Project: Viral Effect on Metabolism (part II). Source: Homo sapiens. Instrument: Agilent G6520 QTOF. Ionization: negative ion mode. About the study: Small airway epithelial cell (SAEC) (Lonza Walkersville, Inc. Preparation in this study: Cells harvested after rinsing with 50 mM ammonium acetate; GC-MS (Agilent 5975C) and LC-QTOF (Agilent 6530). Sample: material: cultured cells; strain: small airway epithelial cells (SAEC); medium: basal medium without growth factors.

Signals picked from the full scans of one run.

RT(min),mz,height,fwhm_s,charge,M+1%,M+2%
25.47,337.236,1.1e3,17,-,-,-
25.49,198.957,1.3e3,19,-,-,-
25.49,216.919,9.9e2,27,-,-,-
25.51,98.952,1.9e3,260,-,-,-
25.51,254.905,1.4e3,61,-,-,-
25.51,473.844,1.3e3,197,-,-,-
25.51,330.996,1.2e3,18,-,-,-
25.52,134.971,1.7e3,10,-,-,-
25.54,249.025,2.0e3,17,-,-,-
25.54,263.040,1.1e3,5,-,-,-
25.54,195.034,1.0e3,14,-,-,-
25.59,461.293,9.6e2,23,-,-,-
25.62,259.921,2.3e3,219,-,-,-
25.62,473.278,1.1e3,62,-,-,-
25.62,205.054,1.1e3,33,-,-,-
25.64,270.881,1.7e3,50,-,-,-
25.64,196.906,1.7e3,9,-,-,-
25.64,227.202,1.0e3,42,-,-,-
25.64,270.935,9.7e2,21,-,-,-
25.66,297.028,1.0e3,66,-,-,-
25.69,285.094,3.0e3,7,-,-,-
25.69,448.266,9.6e2,39,-,-,-
25.71,780.028,1.0e3,139,-,-,-
25.76,196.909,1.6e3,9,-,-,-
25.76,430.833,1.2e3,32,-,-,-
25.77,534.807,2.0e3,188,-,-,-
25.77,275.106,1.2e3,68,-,-,-
25.77,605.996,1.1e3,134,-,-,-
25.82,254.906,1.4e3,41,-,-,-
25.82,287.911,9.3e2,95,-,-,-
25.84,364.888,1.6e3,103,-,-,-
25.87,461.291,1.0e3,21,-,-,-
25.91,325.020,1.1e3,12,-,-,-
25.91,234.047,1.0e3,24,-,-,-
25.91,191.020,1.0e3,37,-,-,-
25.92,435.288,1.1e3,15,-,-,-
25.92,215.034,9.2e2,25,-,-,-
25.96,132.997,1.4e3,33,-,-,-
25.97,116.998,1.1e3,15,-,-,-
26.01,1062.019,1.2e3,431,-,-,-
26.04,476.839,1.7e3,204,-,-,-
26.04,286.047,1.0e3,60,-,-,-
26.07,270.934,9.7e2,26,-,-,-
26.12,174.060,1.9e3,21,-,-,-
26.12,423.276,9.3e2,24,-,-,-
26.14,370.868,2.7e3,175,-,-,-
26.14,176.981,1.2e3,7,-,-,-
26.17,297.028,1.0e3,43,-,-,-
26.19,276.929,9.7e2,26,-,-,-
26.20,255.023,1.2e3,71,-,-,-
26.20,167.025,1.1e3,35,-,-,-
26.22,352.857,2.4e3,58,-,-,-
26.22,204.912,9.3e2,26,-,-,-
26.24,318.888,1.4e3,84,-,-,-
26.24,271.076,9.5e2,9,-,-,-
26.30,430.835,1.2e3,33,-,-,-
26.30,780.028,1.1e3,119,-,-,-
26.34,260.921,1.3e3,9,-,-,-
26.34,176.974,9.5e2,7,-,-,-
26.35,439.875,1.1e3,86,-,-,-
26.37,270.881,1.8e3,24,-,-,-
26.37,412.824,1.4e3,17,-,-,-
26.37,311.900,1.0e3,26,-,-,-
26.39,294.890,1.8e3,37,-,-,-
26.39,119.136,1.4e3,202,-,-,-
26.39,325.184,1.0e3,15,-,-,-
26.39,940.003,9.9e2,7,-,-,-
26.39,176.977,9.9e2,22,-,-,-
26.39,691.971,9.8e2,39,-,-,-
26.39,271.081,9.5e2,8,-,-,-
26.40,254.904,1.4e3,6,-,-,-
26.40,339.030,9.9e2,57,-,-,-
26.42,198.954,1.4e3,45,-,-,-
26.42,391.249,1.1e3,12,-,-,-
26.42,442.867,1.0e3,38,-,-,-
26.42,215.035,9.7e2,15,-,-,-
26.47,260.919,1.3e3,36,-,-,-
26.49,214.914,2.1e3,99,-,-,-
26.49,312.899,1.2e3,52,-,-,-
26.49,195.035,1.1e3,21,-,-,-
26.50,186.975,2.9e3,271,-,-,-
26.50,254.906,1.3e3,24,-,-,-
26.50,339.037,1.1e3,4,-,-,-
26.52,781.472,1.1e3,14,-,-,-
26.55,288.910,2.3e3,157,-,-,-
26.55,137.936,2.0e3,93,-,-,-
26.55,380.902,1.5e3,87,-,-,-
26.55,499.270,1.0e3,17,-,-,-
26.57,196.908,1.6e3,55,-,-,-
26.57,929.546,9.6e2,18,1,49,-
26.59,270.882,1.5e3,24,-,-,-
26.59,171.138,1.3e3,39,-,-,-
26.59,275.105,1.1e3,24,-,-,-
26.59,783.438,1.0e3,57,-,-,-
26.62,327.017,1.4e3,13,-,-,-
26.64,210.917,3.1e3,17,1,17,-
26.64,345.013,1.6e3,94,-,-,-
26.65,249.028,2.4e3,17,-,-,-
26.65,255.020,1.1e3,12,-,-,-
26.69,418.251,1.6e3,13,-,-,-
26.69,326.020,9.6e2,22,-,-,-
26.70,584.332,1.3e3,46,-,-,-
26.70,261.128,1.1e3,17,-,-,-
26.72,423.276,2.1e3,41,-,-,-
26.72,168.964,1.4e3,111,-,-,-
26.72,775.434,1.3e3,45,-,-,-
26.72,287.221,1.2e3,17,-,-,-
26.72,195.032,1.1e3,6,-,-,-
26.72,492.326,1.1e3,13,-,-,-
26.72,571.238,1.0e3,52,-,-,-
26.74,291.214,1.2e3,35,-,-,-
26.74,601.346,1.1e3,10,1,53,-
26.75,450.313,3.0e3,34,-,-,-
26.75,318.262,2.9e3,35,-,-,-
26.75,583.342,2.8e3,45,-,-,-
26.75,330.996,2.1e3,27,-,-,-
26.75,475.298,2.0e3,18,-,-,-
26.75,301.235,1.7e3,26,-,-,-
26.75,650.418,1.3e3,41,-,-,-
26.75,593.336,1.3e3,42,-,-,-
26.75,756.457,9.5e2,43,-,-,-
26.77,475.302,2.0e3,92,-,-,-
26.77,610.350,1.7e3,49,-,-,-
26.77,445.286,1.4e3,9,-,-,-
26.77,406.250,1.4e3,14,-,-,-
26.77,180.994,1.4e3,21,-,-,-
26.77,392.243,1.3e3,49,-,-,-
26.77,278.155,1.2e3,38,-,-,-
26.77,621.353,1.1e3,66,-,-,-
26.77,773.468,1.0e3,65,-,-,-
26.77,611.343,1.0e3,17,-,-,-
26.79,304.171,1.9e3,47,-,-,-
26.79,232.178,1.5e3,35,-,-,-
26.79,490.303,1.4e3,37,-,-,-
26.79,511.285,1.2e3,7,-,-,-
26.79,457.288,1.2e3,9,-,-,-
26.79,516.298,9.4e2,28,-,-,-
26.80,364.238,2.6e3,45,-,-,-
26.80,391.249,2.5e3,48,-,-,-
26.80,432.264,2.2e3,180,-,-,-
26.80,117.000,1.4e3,67,-,-,-
26.80,451.309,1.4e3,36,-,-,-
26.80,495.285,1.3e3,23,-,-,-
26.80,517.279,1.2e3,9,-,-,-
26.80,431.269,1.1e3,4,-,-,-
26.80,548.293,9.6e2,17,-,-,-
26.80,359.199,9.2e2,11,-,-,-
26.82,487.281,2.2e3,21,-,-,-
26.82,409.279,2.0e3,36,-,-,-
26.82,499.277,2.0e3,13,-,-,-
26.82,608.382,1.9e3,71,-,-,-
26.82,474.285,1.4e3,14,-,-,-
26.82,287.223,1.2e3,18,-,-,-
26.82,627.358,1.2e3,9,-,-,-
26.82,293.175,1.2e3,12,-,-,-
26.82,617.362,1.1e3,28,-,-,-
26.82,493.320,1.0e3,10,-,-,-
26.82,699.431,9.7e2,14,-,-,-
26.84,419.276,2.2e3,25,-,-,-
26.84,436.284,1.4e3,22,-,-,-
26.84,420.261,1.2e3,31,-,-,-
26.84,603.346,1.1e3,46,-,-,-
26.84,375.186,9.4e2,15,-,-,-
26.85,489.287,2.3e3,46,-,-,-
26.85,448.270,2.2e3,87,-,-,-
26.85,347.211,2.2e3,55,-,-,-
26.85,474.278,1.7e3,22,-,-,-
26.85,563.355,1.3e3,41,-,-,-
26.85,361.190,1.1e3,44,-,-,-
26.85,430.249,1.1e3,24,-,-,-
26.87,276.222,2.8e3,39,-,-,-
26.87,499.283,2.0e3,15,-,-,-
26.87,236.177,1.8e3,5,-,-,-
26.87,415.278,1.7e3,42,-,-,-
26.87,286.048,1.5e3,81,-,-,-
26.87,635.363,1.4e3,58,-,-,-
26.89,599.378,3.1e3,43,1,38,-
26.89,365.229,3.0e3,34,-,-,-
26.89,1120.132,2.1e3,12,-,-,-
26.89,1120.024,1.7e3,10,-,-,-
26.89,1120.359,1.6e3,11,-,-,-
26.89,663.344,1.4e3,40,-,-,-
26.89,406.247,1.4e3,33,-,-,-
26.89,404.233,1.3e3,39,-,-,-
26.89,1120.463,1.3e3,10,-,-,-
26.89,429.264,1.2e3,39,-,-,-
26.89,255.023,1.2e3,16,-,-,-
26.89,601.348,1.2e3,32,-,-,-
26.89,389.268,1.1e3,19,-,-,-
26.90,430.972,3.1e3,8,-,-,-
26.90,271.030,2.9e3,88,-,-,-
26.90,418.254,1.7e3,37,-,-,-
26.90,497.284,1.7e3,18,-,-,-
26.90,417.270,1.7e3,68,-,-,-
26.90,625.391,1.6e3,27,-,-,-
26.90,757.427,1.4e3,49,-,-,-
26.90,511.293,1.3e3,10,-,-,-
26.90,665.336,1.2e3,17,-,-,-
26.90,513.285,1.2e3,8,-,-,-
26.90,491.296,1.1e3,32,-,-,-
